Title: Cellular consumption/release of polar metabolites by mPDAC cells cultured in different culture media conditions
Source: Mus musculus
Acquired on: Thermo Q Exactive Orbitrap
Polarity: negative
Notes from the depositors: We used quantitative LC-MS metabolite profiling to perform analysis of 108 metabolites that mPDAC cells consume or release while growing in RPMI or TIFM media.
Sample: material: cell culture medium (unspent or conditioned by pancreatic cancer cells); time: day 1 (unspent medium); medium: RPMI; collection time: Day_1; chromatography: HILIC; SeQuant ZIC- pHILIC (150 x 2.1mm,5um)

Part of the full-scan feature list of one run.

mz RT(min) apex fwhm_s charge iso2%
96.970 0.23 5.4e5 15 - -
94.981 0.27 3.9e6 5 - -
104.000 0.29 7.5e5 12 - -
104.000 0.48 7.7e5 10 - -
100.987 0.52 4.2e5 15 - -
96.970 0.56 5.5e5 15 - -
104.000 0.70 8.4e5 12 - -
104.000 0.82 8.6e5 7 - -
116.929 0.84 8.3e5 7 - -
94.981 0.90 3.9e6 13 - -
104.000 0.90 8.8e5 5 - -
100.986 0.90 4.4e5 13 - -
116.929 1.00 7.7e5 6 - -
104.000 1.04 9.1e5 9 - -
94.981 1.09 4.0e6 7 - -
96.970 1.11 4.9e5 9 - -
94.981 1.23 4.0e6 9 - -
96.970 1.27 4.8e5 11 - -
100.986 1.31 4.6e5 21 - -
104.000 1.33 9.4e5 17 - -
96.971 1.33 4.4e5 9 - -
116.929 1.41 8.0e5 26 - -
94.981 1.55 4.2e6 9 - -
104.000 1.69 1.0e6 29 - -
84.010 1.69 6.7e5 97 - -
100.986 1.69 4.5e5 54 - -
116.929 1.71 9.2e5 11 - -
94.981 1.77 4.2e6 8 1 -
876.673 1.83 4.3e5 27 - -
489.281 1.85 7.5e5 12 1 -
776.635 1.85 2.9e5 17 - -
856.676 1.85 2.8e5 12 1 -
473.286 1.87 1.1e6 13 1 -
777.639 1.87 1.1e6 20 1 -
882.683 1.87 9.0e5 15 1 -
798.641 1.87 6.4e5 20 - -
779.655 1.87 5.9e5 20 - -
535.286 1.87 4.4e5 10 1 -
655.428 1.87 4.2e5 10 1 -
860.706 1.87 3.8e5 20 - -
881.679 1.87 3.0e5 17 - -
697.299 1.89 1.5e6 12 1 11
884.698 1.89 1.3e6 17 1 -
886.713 1.89 1.1e6 17 1 -
888.729 1.89 5.4e5 16 - -
384.315 1.89 4.2e5 16 - -
393.281 1.91 2.6e6 21 1 35
723.603 1.91 1.5e6 13 1 -
420.300 1.91 5.7e5 17 1 -
255.246 1.91 4.7e5 23 - -
781.670 1.91 3.6e5 17 1 -
283.266 1.93 7.2e7 16 1 2
401.294 1.93 1.9e6 17 1 -
713.583 1.93 8.1e5 15 1 -
269.250 1.93 6.2e5 16 - -
339.203 1.93 6.0e5 16 1 -
753.648 1.93 5.8e5 19 - -
858.692 1.93 5.4e5 21 1 -
722.606 1.93 5.0e5 12 - -
273.129 1.93 4.0e5 15 2 -
783.686 1.93 3.8e5 20 - -
231.168 1.93 3.7e5 14 - -
159.543 1.93 3.4e5 17 - -
321.177 1.93 2.3e5 15 - -
712.586 1.93 2.3e5 14 - -
70.818 1.93 2.2e5 16 - -
357.304 1.95 6.4e6 16 1 3
695.572 1.95 2.7e6 15 1 12
325.187 1.95 2.6e6 15 1 7
311.171 1.95 1.3e6 16 1 -
293.181 1.95 1.2e6 16 1 -
685.551 1.95 8.0e5 14 1 -
159.540 1.95 3.7e5 8 - -
741.613 1.95 3.0e5 13 1 -
255.235 1.97 1.4e8 20 1 2
329.272 1.97 1.0e7 19 1 -
373.263 1.97 2.7e6 16 1 4
347.283 1.97 1.8e6 19 1 11
694.575 1.97 7.5e5 14 - -
297.295 1.97 7.5e5 16 - -
297.155 1.97 6.5e5 14 1 -
687.585 1.97 5.8e5 12 1 -
311.298 1.97 5.5e5 16 - -
281.251 1.97 4.0e5 16 - -
299.311 1.97 3.4e5 19 - -
309.176 1.97 3.3e5 10 - -
303.235 1.97 2.7e5 16 - -
265.150 1.99 6.5e6 14 1 5
374.248 1.99 2.5e6 16 1 4
667.539 1.99 1.9e6 16 1 14
365.249 1.99 1.4e6 21 1 44
375.315 1.99 9.7e5 14 1 -
666.542 1.99 4.7e5 15 - -
638.163 1.99 2.8e5 15 - -
356.283 2.01 7.6e5 19 1 -
659.553 2.01 4.3e5 15 1 -
371.283 2.01 2.5e5 16 - -
227.203 2.03 2.6e6 19 1 -
372.278 2.03 7.9e5 20 - -
400.310 2.03 4.7e5 15 - -
255.273 2.03 3.3e5 7 - -
331.279 2.03 2.6e5 19 - -
413.200 2.03 2.5e5 16 - -
297.246 2.03 2.1e5 12 - -
295.280 2.05 7.7e5 16 - -
436.249 2.05 7.2e5 17 - -
373.280 2.05 3.4e5 20 - -
241.219 2.05 3.1e5 19 - -
429.198 2.05 3.0e5 24 1 -
271.289 2.05 2.8e5 13 - -
392.268 2.05 2.3e5 19 - -
96.970 2.06 7.2e5 60 - -
205.161 2.06 3.0e5 19 - -
255.199 2.08 2.5e5 13 - -
353.052 2.14 5.9e5 13 1 -
157.125 2.22 6.0e5 11 - -
498.293 2.22 3.4e5 16 - -
230.999 2.26 2.8e5 9 - -
143.109 2.32 2.2e5 14 - -
277.020 2.38 2.4e5 9 - -
351.036 2.38 2.1e5 9 1 -
391.288 2.42 1.3e6 13 1 4
187.008 2.44 2.2e6 10 1 4
237.126 2.50 8.4e5 53 1 -
188.953 2.52 4.0e5 8 1 65
182.047 2.52 2.8e5 10 1 -
96.970 2.54 5.7e5 10 - -
100.986 2.56 4.6e5 6 - -
94.981 2.62 4.0e6 6 - -
84.010 2.62 1.2e6 22 - -
116.929 2.66 1.3e6 29 - -
172.959 2.68 1.1e6 37 - -
172.993 2.74 5.1e5 12 1 5
149.002 2.74 3.7e5 13 - -
84.010 2.78 1.1e6 17 - -
94.981 2.86 3.9e6 6 - -
371.062 2.88 6.5e5 17 1 -
100.986 2.88 5.0e5 12 - -
94.981 2.90 4.2e6 12 - -
96.970 3.00 4.3e5 40 - -
75.009 3.04 1.1e6 4 - -
100.986 3.04 4.9e5 10 - -
84.010 3.06 1.0e6 9 - -
84.010 3.12 9.8e5 16 - -
75.009 3.14 8.4e6 10 1 -
104.000 3.22 1.5e6 46 - -
104.000 3.28 1.5e6 7 - -
75.009 3.32 1.8e7 15 1 1
116.929 3.40 7.4e5 19 - -
108.997 3.40 2.2e5 21 - -
75.009 3.42 1.8e7 21 - -
371.062 3.51 2.3e6 8 1 4
237.126 3.51 8.7e5 13 1 -
121.042 3.53 1.2e6 6 1 -
127.062 3.53 1.2e6 5 - -
135.972 3.53 5.1e5 18 - -
139.065 3.53 4.0e5 6 - -
178.052 3.56 3.0e5 7 1 -
121.030 3.58 6.6e5 8 1 -
194.057 3.60 2.3e5 8 - -
75.009 3.62 9.5e6 8 - -
123.903 3.64 5.3e5 19 - -
105.937 3.64 3.7e5 8 - -
84.010 3.66 8.2e5 12 - -
143.917 3.68 2.7e5 19 - -
353.052 3.73 5.3e6 16 1 4
527.018 3.73 4.3e5 17 1 12
96.970 3.73 4.0e5 16 - -
116.929 3.77 8.0e5 12 - -
84.010 3.79 8.4e5 15 - -
124.992 3.83 4.5e5 6 - -
94.981 3.85 4.4e6 16 1 -
116.929 3.89 8.4e5 10 - -
183.068 3.95 2.0e6 13 1 1
84.010 4.03 8.6e5 8 - -
116.929 4.03 7.8e5 13 - -
168.068 4.09 9.7e5 13 1 -
94.981 4.15 4.3e6 17 - -
137.037 4.17 2.3e5 12 1 -
96.970 4.25 3.9e5 11 - -
116.929 4.31 7.9e5 10 - -
84.010 4.43 8.9e5 30 - -
116.929 4.43 7.4e5 5 - -
104.000 4.45 1.4e6 44 - -
100.986 4.45 4.4e5 6 - -
104.000 4.57 1.4e6 7 - -
242.015 4.63 3.1e5 16 1 6
94.981 4.69 4.6e6 12 - -
100.986 4.69 4.5e5 7 - -
104.000 4.71 1.4e6 16 - -
116.929 4.71 7.8e5 23 - -
94.981 4.85 4.6e6 11 - -
84.010 4.85 9.4e5 16 - -
100.986 4.87 4.9e5 8 - -
96.970 4.89 3.9e5 10 - -
139.065 4.89 2.4e5 15 - -
116.929 4.91 7.6e5 8 - -
110.977 4.98 2.9e5 7 - -
100.986 5.04 4.5e5 13 - -
110.977 5.06 3.3e5 7 - -
227.135 5.16 2.6e5 18 - -
115.071 5.18 5.4e5 13 1 -
84.010 5.20 9.5e5 24 - -
218.105 5.20 6.2e5 18 1 -
326.127 5.22 2.3e5 18 1 -
94.981 5.24 4.9e6 5 - -
82.955 5.28 2.1e5 6 - -
84.010 5.34 1.0e6 10 - -
82.955 5.36 3.2e5 10 - -
256.921 5.36 2.3e5 13 - -
104.000 5.40 1.4e6 7 - -
338.040 5.42 5.4e5 19 1 -
164.073 5.44 6.3e6 17 1 -
104.000 5.52 1.4e6 11 - -
107.054 5.64 4.4e5 5 - -
94.981 5.66 5.6e6 10 - -
116.929 5.74 7.7e5 11 - -
120.047 5.74 3.0e5 14 - -
148.072 5.76 1.4e6 16 - -
292.142 5.76 8.7e5 26 1 -
322.039 5.76 3.2e5 14 - -
194.907 5.78 2.6e6 153 - -
94.051 5.78 2.0e6 13 - -
104.000 5.78 1.4e6 28 - -
107.054 5.78 1.3e6 16 - -
272.885 5.78 7.2e5 147 - -
195.907 5.80 3.9e5 151 - -
343.075 5.80 3.2e5 30 1 3
170.998 5.80 2.1e5 151 - -
92.035 5.94 2.0e6 5 - -
172.959 5.94 1.2e6 117 - -
100.986 5.94 4.5e5 4 - -
84.010 5.96 1.1e6 24 - -
140.049 5.96 6.4e5 14 - -
130.088 6.00 9.5e6 5 - -
92.035 6.03 1.6e7 5 - -
304.055 6.05 4.5e5 13 - -
130.088 6.07 2.3e7 5 - -
94.981 6.07 5.7e6 24 - -
291.998 6.09 2.1e5 12 - -
130.088 6.15 2.8e7 6 1 -
92.032 6.15 3.4e5 11 - -
92.035 6.19 4.6e7 5 1 -
91.032 6.19 6.2e5 19 - -
89.025 6.23 3.3e5 20 1 -
92.035 6.25 4.4e7 10 1 1
193.063 6.25 6.3e6 12 - -
146.967 6.25 1.9e6 6 - -
192.067 6.25 1.3e6 12 - -
84.010 6.25 1.2e6 13 - -
227.034 6.25 4.5e5 5 - -
123.990 6.37 8.2e5 16 - -
146.967 6.39 2.5e6 16 - -
313.933 6.39 4.3e5 27 - -
236.955 6.39 2.8e5 29 1 5
235.955 6.41 2.8e6 30 - -
94.981 6.43 6.0e6 19 - -
130.088 6.49 1.7e7 7 - -
100.986 6.55 4.1e5 12 - -
84.010 6.57 1.5e6 16 - -
130.088 6.59 2.7e7 10 1 -
96.970 6.65 4.5e5 13 - -
94.981 6.69 6.5e6 17 - -
271.064 6.73 8.8e5 15 1 -
84.010 6.75 1.5e6 13 - -
94.981 6.77 6.3e6 33 - -
128.036 6.87 1.1e7 8 - -
148.045 6.87 5.5e6 10 1 4
84.010 6.87 1.7e6 6 - -
104.000 6.87 1.4e6 20 - -
322.012 6.87 4.1e5 15 1 12
203.084 6.93 9.7e5 17 1 -
128.036 6.99 1.9e7 7 - -
133.053 6.99 1.4e7 12 - -
104.000 7.03 1.4e6 13 - -
96.970 7.03 3.4e5 24 - -
133.053 7.07 1.9e7 5 - -
128.036 7.13 3.1e7 8 - -
91.004 7.15 3.7e6 13 - -
132.050 7.17 7.2e5 20 - -
128.036 7.19 3.4e7 10 1 -
133.053 7.19 2.5e7 13 - -
262.096 7.19 5.0e5 17 1 -
257.080 7.19 2.7e5 18 1 -
302.003 7.21 2.0e6 32 - -
307.020 7.21 1.5e6 31 - -
278.127 7.23 3.4e5 13 - -
128.031 7.23 2.8e5 18 - -
91.004 7.25 6.1e6 12 - -
84.010 7.25 1.7e6 19 - -
128.041 7.25 2.3e5 20 - -
91.004 7.39 9.2e6 12 1 1
140.987 7.39 8.8e5 30 - -
84.010 7.43 1.8e6 8 - -
239.061 7.43 4.8e5 8 1 5
218.965 7.43 4.4e5 13 - -
197.105 7.45 2.7e5 20 - -
235.955 7.47 7.2e5 37 - -
195.907 7.49 3.0e5 78 - -
272.885 7.51 5.1e5 77 - -
124.992 7.51 2.1e5 8 - -
194.907 7.53 2.2e6 79 - -
84.010 7.55 1.9e6 4 - -
94.981 7.61 7.3e6 12 - -
104.000 7.61 1.5e6 30 - -
100.986 7.61 4.1e5 6 - -
290.039 7.67 3.3e5 18 - -
116.072 7.69 9.1e6 13 1 -
94.981 7.73 8.2e6 8 - -
121.089 7.73 2.3e5 14 - -
96.970 7.75 4.2e5 6 - -
276.111 7.77 1.0e6 13 1 2
450.078 7.77 4.1e5 14 1 6
208.936 7.79 2.2e5 37 - -
173.959 7.87 3.9e5 34 1 4
310.904 7.87 2.5e5 30 - -
172.959 7.89 4.1e6 35 - -
232.926 7.89 5.4e5 32 - -
154.949 7.89 2.9e5 35 - -
174.956 7.89 2.6e5 35 - -
94.981 7.91 8.1e6 5 - -
84.010 7.95 2.4e6 41 - -
181.102 7.99 5.5e5 12 - -
156.079 8.03 3.2e7 5 - -
114.057 8.03 7.6e6 13 1 -
104.000 8.03 1.8e6 51 - -
119.074 8.05 2.7e6 12 - -
116.929 8.05 6.0e5 128 - -
271.143 8.05 4.4e5 9 - -
76.970 8.07 2.9e5 9 - -
156.085 8.10 5.1e5 7 - -
321.127 8.12 2.5e5 14 - -
256.005 8.14 4.5e5 18 - -
96.978 8.14 3.5e5 62 - -
156.069 8.14 3.2e5 12 - -
219.075 8.16 1.4e6 20 - -
485.228 8.16 4.9e5 13 - -
478.238 8.16 3.9e5 13 - -
105.039 8.16 3.1e5 15 - -
181.079 8.16 2.9e5 18 - -
156.079 8.18 1.3e8 14 1 1
321.151 8.18 6.1e7 15 1 2
320.156 8.18 1.4e7 14 - -
94.981 8.18 1.2e7 19 - -
155.076 8.18 3.8e6 14 - -
313.166 8.18 1.3e6 16 - -
337.154 8.18 1.2e6 14 1 -
319.152 8.18 1.0e6 14 - -
194.053 8.18 1.0e6 19 - -
486.224 8.18 8.6e5 13 - -
178.061 8.18 5.8e5 19 - -
202.085 8.18 4.9e5 13 - -
425.126 8.18 3.0e5 15 - -
399.129 8.18 2.6e5 21 - -
80.289 8.18 2.2e5 14 - -
192.056 8.20 2.9e6 20 - -
260.053 8.20 1.8e6 20 - -
199.085 8.20 5.2e5 12 - -
92.035 8.20 5.0e5 19 - -
138.068 8.20 4.1e5 13 - -
179.058 8.20 2.7e5 12 - -
136.053 8.20 2.4e5 13 - -
180.068 8.22 4.1e6 15 1 28
156.070 8.22 4.8e5 15 - -
321.163 8.22 2.2e5 5 - -
259.057 8.24 3.9e5 21 - -
270.092 8.24 2.4e5 12 - -
342.122 8.26 4.0e5 15 1 14
76.971 8.26 3.0e5 11 - -
216.046 8.28 2.8e5 25 - -
238.004 8.32 2.1e5 28 - -
227.080 8.34 2.4e5 12 - -
354.035 8.34 2.1e5 13 - -
94.981 8.36 1.1e7 10 - -
338.032 8.36 1.1e6 16 1 6
96.970 8.36 5.0e5 43 - -
170.998 8.36 4.1e5 84 1 -
337.036 8.36 2.6e5 14 - -
416.010 8.38 2.2e5 14 1 9
84.010 8.40 2.4e6 26 - -
172.959 8.46 5.5e6 10 - -
76.971 8.46 3.0e5 8 - -
194.907 8.48 1.3e6 35 - -
95.981 8.50 4.9e5 63 - -
272.885 8.50 2.5e5 34 - -
173.959 8.52 5.7e5 31 - -
104.000 8.56 1.6e6 34 - -
182.086 8.62 5.6e6 12 - -
181.083 8.64 2.3e5 12 - -
84.010 8.66 2.6e6 17 - -
135.031 8.66 8.5e5 11 1 -
139.044 8.66 3.9e5 11 - -
94.981 8.68 1.1e7 10 1 -
169.057 8.68 4.3e5 12 - -
174.956 8.68 3.6e5 30 - -
290.090 8.70 1.5e6 12 1 -
154.949 8.70 4.1e5 30 - -
343.023 8.70 2.5e5 13 1 14
464.057 8.72 2.7e5 13 1 -
232.926 8.74 8.5e5 31 - -
